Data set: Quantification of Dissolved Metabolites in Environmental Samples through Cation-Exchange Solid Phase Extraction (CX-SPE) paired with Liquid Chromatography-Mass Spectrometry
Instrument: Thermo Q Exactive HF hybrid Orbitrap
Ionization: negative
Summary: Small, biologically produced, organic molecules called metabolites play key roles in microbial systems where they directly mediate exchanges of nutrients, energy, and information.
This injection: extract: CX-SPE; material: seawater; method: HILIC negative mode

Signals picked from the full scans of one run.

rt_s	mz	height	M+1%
895	122.035	4.5e5	-
895	96.976	4.3e5	-
902	61.987	1.3e6	-
902	216.981	4.2e5	9
911	154.947	5.2e5	-
912	61.987	1.1e6	-
915	172.958	1.2e6	-
917	61.987	1.3e6	-
918	96.976	4.4e5	-
919	122.035	3.9e5	-
921	61.987	1.3e6	-
926	61.987	1.4e6	-
927	96.976	3.6e5	-
938	61.987	1.3e6	-
957	135.944	6.2e5	4
961	61.987	1.1e6	-
961	96.976	3.8e5	-
967	96.976	3.5e5	-
972	80.964	5.6e5	-
973	105.045	4.9e5	-
975	61.987	1.3e6	-
975	122.035	4.6e5	6
976	194.906	1.3e6	-
976	120.056	5.7e5	-
976	118.040	4.6e5	-
978	116.928	2.4e6	-
981	61.987	1.3e6	-
1003	135.944	3.8e5	-
1004	96.976	3.4e5	-
1008	122.035	6.0e5	7
1008	120.056	5.9e5	-
1008	105.045	5.2e5	-
1008	81.045	4.7e5	-
1008	107.024	3.9e5	-
1008	66.009	3.4e5	-
1025	61.001	4.1e5	-
1026	105.045	4.5e5	-
1038	80.964	7.6e5	-
1039	156.012	8.8e6	6
1041	61.987	1.3e6	-
1044	92.024	7.7e5	-
1044	122.035	6.2e5	-
1044	82.029	6.1e5	-
1044	105.045	5.0e5	-
1044	107.024	4.3e5	-
1046	61.001	4.7e5	-
1056	96.976	3.4e5	-
1066	61.987	1.2e6	-
1079	61.987	1.0e6	-
1090	122.035	5.5e5	-
1096	105.045	4.9e5	-
1097	65.013	9.1e5	-
1097	122.035	6.1e5	-
1097	134.035	5.7e5	-
1097	82.029	5.2e5	-
1099	61.987	1.5e6	-
1102	82.029	4.5e5	-
1107	96.976	3.5e5	-
1125	134.035	6.0e5	-
1125	90.009	3.9e5	-
1127	61.987	1.3e6	-
1141	61.987	1.1e6	-
1150	61.987	1.1e6	-
1158	96.976	3.6e5	-
1159	82.029	5.5e5	-
1159	95.979	5.0e5	-
1161	61.987	1.2e6	-
1167	61.987	1.4e6	-
1167	121.051	6.4e5	-
1167	228.932	6.3e5	-
1167	82.029	5.8e5	-
1167	61.001	4.0e5	-
1167	135.944	3.7e5	-
1174	122.035	8.5e5	-
1174	134.035	6.9e5	-
1174	130.040	5.9e5	-
1174	82.040	5.8e5	-
1181	96.976	3.7e5	-
1185	65.013	9.9e5	-
1185	134.035	7.2e5	7
1185	107.024	5.4e5	-
1185	123.056	4.4e5	8
1186	108.019	4.3e5	-
1198	61.987	1.2e6	-
1203	98.024	3.6e5	-
1208	61.987	1.1e6	-
1223	100.985	6.2e5	-
1225	61.987	1.3e6	-
1226	134.035	6.6e5	-
1229	162.960	6.3e5	-
1232	61.987	1.1e6	-
1234	130.040	5.9e5	-
1236	96.976	3.5e5	-
1250	188.939	3.5e5	-
1251	80.964	5.9e5	-
1253	105.045	7.7e5	-
1253	189.078	3.8e5	-
1253	147.067	3.6e5	12
1254	106.040	8.3e6	-
1254	107.035	3.2e6	-
1254	83.024	3.1e6	-
1254	109.040	3.1e6	5
1254	132.056	1.7e6	-
1254	91.029	1.7e6	6
1254	68.013	1.3e6	-
1254	145.051	1.3e6	8
1254	61.987	1.3e6	-
1254	122.035	1.0e6	-
1254	148.051	1.0e6	9
1254	92.024	1.0e6	-
1254	163.062	8.8e5	9
1254	82.029	8.5e5	5
1254	66.009	6.9e5	-
1254	81.045	6.7e5	-
1254	150.067	6.6e5	8
1254	82.040	6.6e5	-
1254	107.024	6.4e5	-
1254	95.024	5.8e5	-
1254	110.035	5.8e5	-
1254	86.024	5.6e5	5
1254	124.051	5.4e5	-
1254	175.062	5.1e5	-
1254	159.067	4.9e5	11
1254	123.056	4.9e5	9
1254	98.024	4.8e5	-
1254	121.040	4.3e5	-
1254	162.067	4.1e5	11
1254	125.035	3.8e5	-
1254	99.019	3.7e5	-
1254	97.040	3.7e5	-
1254	111.019	3.5e5	-
1254	149.046	3.5e5	-
1257	136.051	9.9e5	-
1257	131.036	8.9e5	-
1257	120.056	8.3e5	7
1257	121.051	8.2e5	6
1257	134.035	7.7e5	7
1257	118.040	7.0e5	-
1257	130.040	6.8e5	-
1257	157.051	5.6e5	-
1257	90.009	5.5e5	-
1257	171.067	5.3e5	13
1257	133.051	5.1e5	-
1257	107.043	4.9e5	12
1257	93.008	3.8e5	-
1264	134.035	7.9e5	-
1264	81.045	5.6e5	5
1264	135.944	5.4e5	-
1266	61.987	1.1e6	-
1275	61.987	1.2e6	-
1275	100.985	6.9e5	-
1281	96.976	3.4e5	-
1282	124.051	4.6e5	-
1283	122.967	4.0e5	-
